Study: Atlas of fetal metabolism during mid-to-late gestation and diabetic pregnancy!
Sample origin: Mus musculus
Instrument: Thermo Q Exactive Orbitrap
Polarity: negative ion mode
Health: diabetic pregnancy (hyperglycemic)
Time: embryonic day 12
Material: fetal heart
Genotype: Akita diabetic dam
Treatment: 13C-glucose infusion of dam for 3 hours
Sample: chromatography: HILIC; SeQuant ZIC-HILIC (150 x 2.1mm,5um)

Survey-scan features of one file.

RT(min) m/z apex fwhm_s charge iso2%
2.12 242.0062 1.7e5 31 - -
2.12 184.0600 8.4e4 30 - -
2.17 214.9868 2.1e5 15 - -
2.17 74.9893 1.4e5 24 - -
2.17 92.0201 1.3e5 18 - -
2.17 222.0161 8.3e4 12 - -
2.17 161.1168 8.1e4 15 - -
2.17 434.1335 8.1e4 21 - -
2.17 207.1228 7.3e4 12 - -
2.17 78.9571 7.0e4 21 - -
2.22 158.0808 7.1e4 49 - -
2.27 121.0027 1.8e5 31 - -
2.27 301.0471 1.5e5 18 - -
2.27 108.0202 1.4e5 43 - -
2.27 170.1001 7.4e4 49 - -
2.32 170.9955 2.1e5 87 - -
2.32 171.1125 1.2e5 37 - -
2.32 271.0943 6.4e4 40 - -
2.32 273.0291 4.4e4 50 - -
2.37 118.0394 2.0e5 22 - -
2.37 206.1384 1.2e5 43 - -
2.37 89.0592 9.4e4 25 - -
2.37 91.2424 8.8e4 40 - -
2.37 173.0440 7.3e4 136 - -
2.37 110.0232 6.3e4 40 - -
2.37 189.0292 6.2e4 43 - -
2.37 76.0298 6.2e4 31 - -
2.42 121.0051 2.3e5 28 - -
2.42 221.0807 1.4e5 52 - -
2.42 115.0020 1.3e5 67 - -
2.42 217.0706 5.9e4 46 - -
2.47 168.0486 1.9e5 269 - -
2.47 250.0357 1.6e5 139 - -
2.47 237.0903 1.1e5 109 - -
2.47 241.0817 1.1e5 31 - -
2.47 99.0072 9.7e4 37 - -
2.47 161.0806 7.5e4 72 - -
2.52 176.0372 2.0e5 40 - -
2.52 208.0635 6.6e4 34 - -
2.58 194.0114 2.0e5 28 - -
2.58 147.0648 1.6e5 44 - -
2.58 120.0199 1.1e5 28 - -
2.58 122.9659 9.2e4 115 - -
2.58 130.9295 8.6e4 28 - -
2.58 167.0462 6.0e4 25 - -
2.58 232.1177 4.9e4 28 - -
2.58 219.0863 4.5e4 83 - -
2.58 569.2625 3.5e4 31 - -
2.63 120.9220 1.9e5 25 - -
2.63 206.0454 1.9e5 124 - -
2.63 187.1155 1.1e5 55 - -
2.63 272.0178 5.4e4 47 - -
2.63 167.0525 4.9e4 28 - -
2.63 355.0964 4.7e4 60 - -
2.63 312.0100 4.7e4 41 - -
2.68 135.9435 1.2e5 267 - -
2.68 119.0235 7.5e4 38 - -
2.68 151.0497 7.4e4 28 - -
2.68 188.9380 6.9e4 63 - -
2.74 211.0364 1.2e5 47 - -
2.74 120.0199 6.8e4 19 - -
2.74 357.0601 6.2e4 25 - -
2.74 421.1672 5.5e4 16 - -
2.79 136.0139 1.3e5 22 - -
2.79 137.0340 1.1e5 41 - -
2.79 143.0335 1.1e5 44 - -
2.79 153.9801 7.1e4 28 - -
2.79 151.0151 7.1e4 41 - -
2.79 177.0213 6.1e4 31 - -
2.79 162.0294 4.6e4 31 - -
2.84 155.0698 1.6e5 19 - -
2.84 183.0284 9.3e4 52 - -
2.84 213.0108 8.1e4 41 - -
2.84 88.0470 7.3e4 38 - -
2.84 113.0340 4.5e4 25 - -
2.84 269.1387 2.7e4 34 - -
2.84 249.1488 2.2e4 70 - -
2.89 171.0648 2.1e5 25 - -
2.89 199.0597 1.9e5 19 - -
2.89 154.0620 1.2e5 16 - -
2.89 172.0964 9.8e4 63 - -
2.89 131.0332 6.9e4 54 - -
2.89 266.1502 3.2e4 16 - -
2.95 119.0700 1.5e5 32 - -
2.95 137.9390 5.0e4 127 - -
2.95 312.1708 4.9e4 16 - -
2.95 238.9847 4.2e4 25 - -
2.95 248.0788 3.6e4 38 - -
2.95 188.0337 3.4e4 28 - -
2.95 282.2510 3.0e4 16 - -
2.95 203.0549 3.0e4 35 - -
2.95 190.0166 2.9e4 28 - -
2.95 208.9739 2.9e4 31 - -
2.95 243.1340 2.0e4 22 - -
2.99 136.9976 1.9e5 22 - -
2.99 204.0653 1.7e5 38 1 -
2.99 704.3908 1.1e5 25 1 -
2.99 182.9540 8.5e4 25 - -
2.99 133.0507 6.9e4 28 - -
2.99 462.0918 6.7e4 28 - -
2.99 114.0670 6.2e4 28 - -
2.99 445.0766 6.1e4 28 - -
2.99 325.1061 4.6e4 54 - -
2.99 353.1012 4.5e4 25 - -
2.99 114.0544 4.1e4 76 - -
2.99 197.9619 3.5e4 25 - -
2.99 428.0900 3.3e4 38 - -
2.99 185.1170 2.8e4 60 - -
2.99 450.1511 2.8e4 19 - -
2.99 198.0759 2.7e4 67 - -
2.99 197.0807 2.5e4 112 - -
2.99 255.0869 2.5e4 44 - -
2.99 97.0279 1.9e4 22 - -
3.05 436.1128 2.4e5 44 1 35
3.05 227.0660 8.8e4 38 - -
3.05 446.1763 7.3e4 31 1 -
3.05 158.1253 3.5e4 57 - -
3.05 144.0650 3.2e4 118 - -
3.05 285.2694 3.2e4 41 - -
3.05 256.0583 1.9e4 41 - -
3.10 207.0649 2.0e5 31 - -
3.10 115.0021 1.3e5 73 - -
3.10 154.0130 7.2e4 35 - -
3.10 155.1063 2.1e4 48 - -
3.10 94.0283 2.0e4 38 - -
3.10 158.0445 2.0e4 32 - -
3.10 267.1443 1.9e4 22 - -
3.10 183.1013 1.7e4 58 - -
3.10 290.0619 1.6e4 16 - -
3.15 163.0700 7.5e4 48 - -
3.15 182.9335 7.4e4 16 - -
3.15 136.9899 6.8e4 32 - -
3.15 252.0866 5.1e4 51 - -
3.15 218.0641 4.8e4 19 - -
3.15 146.0806 4.5e4 57 - -
3.15 451.1715 4.3e4 54 - -
3.15 254.0792 3.3e4 57 - -
3.15 182.9959 2.9e4 83 - -
3.15 239.0155 2.8e4 38 - -
3.15 179.0336 2.7e4 51 - -
3.15 231.0050 2.5e4 137 - -
3.15 148.9510 2.3e4 13 - -
3.15 240.1425 1.8e4 54 - -
3.15 328.2481 1.5e4 16 - -
3.21 218.0936 4.2e4 35 - -
3.21 177.0392 3.2e4 102 - -
3.21 218.0169 2.4e4 25 - -
3.21 184.9531 2.2e4 38 - -
3.21 169.0490 2.2e4 16 - -
3.21 140.9766 2.1e4 70 - -
3.21 346.0482 2.0e4 29 - -
3.21 392.0674 2.0e4 45 - -
3.21 188.0551 1.8e4 54 - -
3.21 186.0757 1.8e4 45 - -
3.21 116.0784 1.7e4 26 - -
3.26 259.0133 2.2e5 57 1 -
3.26 177.0754 6.8e4 82 - -
3.26 163.0167 5.8e4 38 - -
3.26 132.0109 4.8e4 45 - -
3.26 257.1383 2.1e4 64 - -
3.26 142.9971 2.1e4 13 - -
3.26 458.0948 1.6e4 16 - -
3.26 141.0178 1.5e4 38 - -
3.32 182.9544 8.4e4 80 - -
3.32 218.0684 6.1e4 41 - -
3.32 139.0134 5.9e4 35 - -
3.32 218.0912 5.5e4 48 - -
3.32 484.0988 2.6e4 26 - -
3.32 518.2160 2.6e4 64 - -
3.32 162.0667 2.5e4 48 - -
3.32 184.9512 2.4e4 38 - -
3.32 239.1752 2.1e4 29 - -
3.32 151.0111 2.0e4 13 - -
3.32 230.9850 1.6e4 54 - -
3.32 236.1726 1.5e4 51 - -
3.36 266.0886 1.8e5 45 1 -
3.36 90.0173 1.6e5 42 - -
3.36 429.1894 1.1e5 57 1 -
3.36 262.0662 6.7e4 57 - -
3.36 200.0010 5.9e4 29 - -
3.36 309.0943 2.6e4 45 - -
3.36 86.0232 2.0e4 54 - -
3.36 182.9763 1.8e4 38 - -
3.36 218.0579 1.8e4 38 - -
3.36 479.1230 1.7e4 54 - -
3.36 283.0813 1.6e4 19 - -
3.36 184.9681 1.6e4 38 - -
3.36 204.9120 1.6e4 19 - -
3.42 198.0031 1.7e5 13 - -
3.42 462.1900 1.5e5 76 1 -
3.42 182.9897 9.4e4 146 - -
3.42 485.1981 8.6e4 32 1 -
3.42 182.0082 7.1e4 16 - -
3.42 459.1941 3.5e4 48 - -
3.42 288.0705 2.8e4 48 - -
3.42 478.1230 2.5e4 51 - -
3.42 477.1754 2.3e4 38 - -
3.42 165.0544 2.1e4 35 - -
3.42 244.1292 1.7e4 32 - -
3.47 124.9994 2.3e5 45 - -
3.47 281.0979 1.1e5 64 - -
3.47 184.9666 5.9e4 102 - -
3.47 269.0787 5.1e4 64 - -
3.47 218.1134 5.0e4 48 - -
3.47 456.2336 3.3e4 60 - -
3.47 166.0311 2.6e4 32 - -
3.47 153.0177 2.1e4 26 - -
3.47 440.1390 2.1e4 26 - -
3.47 155.0335 1.9e4 38 - -
3.47 109.0392 1.8e4 35 - -
3.47 254.1151 1.8e4 13 - -
3.53 221.0290 5.6e4 45 - -
3.53 344.1104 4.1e4 42 - -
3.53 182.9288 3.9e4 73 - -
3.53 322.0760 3.1e4 60 - -
3.53 194.0481 2.8e4 38 - -
3.53 219.0997 2.5e4 45 - -
3.53 409.1814 2.3e4 26 - -
3.53 256.0929 1.8e4 29 - -
3.53 114.0182 1.8e4 42 - -
3.53 432.1164 1.8e4 32 - -
3.58 117.0178 2.2e5 51 - -
3.58 110.9742 2.1e5 23 - -
3.58 71.0124 2.0e5 57 - -
3.58 164.0009 1.3e5 35 - -
3.58 88.0389 5.7e4 64 - -
3.58 161.0076 5.2e4 32 - -
3.58 517.2148 3.1e4 45 - -
3.58 330.0854 3.1e4 23 - -
3.58 408.1132 2.9e4 23 - -
3.58 210.9849 2.6e4 32 - -
3.58 400.0904 2.4e4 29 - -
3.58 445.1981 2.2e4 32 - -
3.58 134.0630 1.6e4 35 - -
3.63 157.0491 2.1e5 13 - -
3.63 215.1276 1.6e5 80 1 -
3.63 189.0027 1.4e5 38 - -
3.63 400.1363 8.0e4 41 1 -
3.63 107.0593 3.9e4 54 - -
3.63 180.0401 3.1e4 48 - -
3.63 197.0571 2.6e4 48 - -
3.63 164.9536 2.1e4 57 - -
3.63 316.0791 1.7e4 48 - -
3.63 187.0709 1.6e4 19 - -
3.69 103.0268 1.0e5 38 - -
3.69 175.0598 9.2e4 26 - -
3.69 402.1519 9.2e4 32 1 -
3.69 193.0808 5.4e4 45 - -
3.69 385.1274 4.7e4 26 - -
3.69 103.0242 2.9e4 41 - -
3.69 187.9986 2.0e4 26 - -
3.69 214.9869 1.6e4 29 - -
3.69 377.1046 1.4e4 26 - -
3.74 216.0865 7.3e4 57 - -
3.74 161.0634 5.0e4 79 - -
3.74 100.0025 3.7e4 32 - -
3.74 166.0456 2.3e4 42 - -
3.74 168.0569 2.3e4 192 - -
3.74 256.1546 2.2e4 19 - -
3.74 134.0287 1.7e4 19 - -
3.74 142.0858 1.4e4 26 - -
3.79 103.0280 8.2e4 19 - -
3.79 139.9974 6.6e4 28 - -
3.79 180.0323 4.9e4 57 - -
3.79 103.0415 4.1e4 26 - -
3.79 379.1707 3.4e4 38 - -
3.79 74.0232 1.8e4 38 - -
3.79 222.0762 1.5e4 22 - -
3.85 89.0002 1.2e5 10 - -
3.85 112.0500 1.1e5 45 - -
3.85 179.0102 8.3e4 38 - -
3.85 103.0348 4.8e4 25 - -
3.85 172.9566 2.2e4 83 - -
3.85 305.0550 1.9e4 61 - -
3.85 203.0312 1.8e4 13 - -
3.85 192.0774 1.8e4 35 - -
3.85 135.0284 1.6e4 22 - -
3.85 174.0546 1.5e4 22 - -
3.85 503.2169 1.4e4 22 - -
3.90 89.0111 2.3e5 13 - -
3.90 302.0639 9.5e4 13 - -
3.90 103.0496 9.2e4 22 - -
3.90 84.9497 7.4e4 26 - -
3.90 142.0494 7.3e4 67 - -
3.90 169.0858 3.7e4 95 - -
3.90 304.0608 3.3e4 13 - -
3.90 94.9888 3.3e4 32 - -
3.90 148.0059 2.4e4 32 - -
3.90 251.0777 1.6e4 25 - -
3.95 201.0563 1.3e5 26 - -
3.95 133.0490 6.5e4 48 - -
3.95 462.1717 6.0e4 22 - -
3.95 235.0713 5.7e4 22 - -
3.95 103.0421 5.1e4 38 - -
3.95 199.0372 4.3e4 38 - -
3.95 103.0665 3.5e4 45 - -
3.95 196.0724 3.1e4 51 - -
3.95 200.0599 3.1e4 22 - -
3.95 310.1287 2.5e4 29 - -
3.95 431.1668 2.4e4 16 - -
3.95 320.0870 2.3e4 38 - -
3.95 107.0487 2.1e4 134 - -
4.01 327.0224 1.8e5 22 - -
4.01 147.0436 7.1e4 22 - -
4.01 329.0196 6.4e4 16 - -
4.01 410.0859 5.3e4 22 - -
4.01 404.1295 5.0e4 26 - -
4.01 460.1743 4.7e4 74 - -
4.01 193.0608 4.2e4 29 - -
4.01 164.0467 4.1e4 25 - -
4.01 197.0306 3.8e4 38 - -
4.01 93.0339 3.6e4 26 - -
4.01 115.0191 3.4e4 22 - -
4.01 163.0386 2.8e4 25 - -
4.01 425.1189 2.7e4 19 - -
4.01 305.0867 2.7e4 29 - -
4.01 394.1292 2.2e4 29 - -
4.01 150.0215 2.2e4 42 - -
4.01 92.9998 2.2e4 16 - -
4.01 446.1587 1.8e4 32 - -
4.01 126.0545 1.7e4 54 - -
4.01 509.1917 1.6e4 45 - -
4.06 193.0493 1.6e5 42 - -
4.06 408.1398 1.3e5 22 1 -
4.06 189.0543 1.2e5 26 - -
4.06 92.0092 1.1e5 22 - -
4.06 427.1107 9.9e4 26 - -
4.06 92.0369 7.0e4 29 - -
4.06 92.0453 5.7e4 29 - -
4.06 265.0434 4.3e4 29 - -
4.06 301.1395 4.2e4 64 - -
4.06 172.0601 4.0e4 48 - -
4.06 162.0215 3.9e4 35 - -
4.06 425.0952 3.5e4 29 - -
4.06 198.0231 3.0e4 45 - -
4.06 93.0372 3.0e4 32 - -
4.06 205.0236 2.8e4 38 - -
4.06 308.0565 2.7e4 77 - -
4.06 182.9979 2.2e4 55 - -
4.06 204.0625 2.1e4 22 - -
4.06 180.0653 1.9e4 70 - -
4.06 171.0286 1.8e4 19 - -
4.11 89.0284 2.1e5 19 - -
4.11 243.0612 2.1e5 32 1 -
4.11 89.0175 1.9e5 35 - -
4.11 164.0338 1.7e5 39 - -
4.11 94.0371 1.7e5 32 - -
4.11 125.0228 9.1e4 36 - -
4.11 232.0862 7.4e4 23 - -
4.11 328.0440 6.6e4 35 - -
4.11 382.0520 6.2e4 42 - -
4.11 92.0386 5.2e4 23 - -
4.11 381.2017 5.0e4 115 - -
4.11 350.1080 4.9e4 51 - -
4.11 179.0546 4.2e4 29 - -
4.11 156.0652 3.7e4 162 - -
4.11 454.1484 3.5e4 32 - -
4.11 135.0805 3.1e4 29 - -
4.11 120.0439 3.1e4 39 - -
4.11 149.0592 2.9e4 74 - -
4.11 215.0550 2.8e4 131 - -
4.11 278.1283 2.7e4 20 - -
4.11 126.0294 2.7e4 29 - -
4.11 174.0393 2.5e4 33 - -
4.11 180.0124 2.5e4 25 - -
4.11 392.1372 1.7e4 32 - -
4.16 92.0565 1.2e5 22 - -
4.16 377.1408 7.8e4 118 - -
4.16 137.0229 6.6e4 36 - -
4.16 236.0926 5.7e4 29 - -
4.16 296.0990 4.1e4 42 - -
4.16 174.0758 4.0e4 36 - -
4.16 481.1919 3.2e4 29 - -
4.16 178.0244 2.6e4 52 - -
4.16 202.0710 2.3e4 52 - -
4.16 141.0540 2.2e4 36 - -
4.16 170.0444 2.0e4 45 - -
4.16 230.9852 1.9e4 54 - -
4.16 239.1121 1.8e4 29 - -
4.16 209.0894 1.4e4 17 - -
4.22 233.0827 2.2e5 29 - -
4.22 279.1247 1.1e5 23 - -
4.22 90.0361 1.1e5 20 - -
4.22 78.9940 8.6e4 23 - -
4.22 239.0390 8.1e4 26 - -
4.22 413.1665 5.2e4 32 - -
4.22 223.0383 4.5e4 26 - -
4.22 148.0600 4.1e4 29 - -
4.22 571.1568 3.8e4 35 - -
4.22 323.0639 3.4e4 17 - -
4.22 225.0969 3.3e4 26 - -
4.22 359.1234 3.0e4 55 - -
4.22 139.0055 2.9e4 96 - -
4.22 171.0033 2.6e4 58 - -
4.22 390.1141 2.6e4 17 - -
4.22 242.1025 2.6e4 121 - -
4.22 99.0056 2.6e4 54 - -
4.22 288.9849 2.5e4 32 - -
4.22 158.0445 2.4e4 23 - -
4.22 185.1169 2.0e4 64 - -
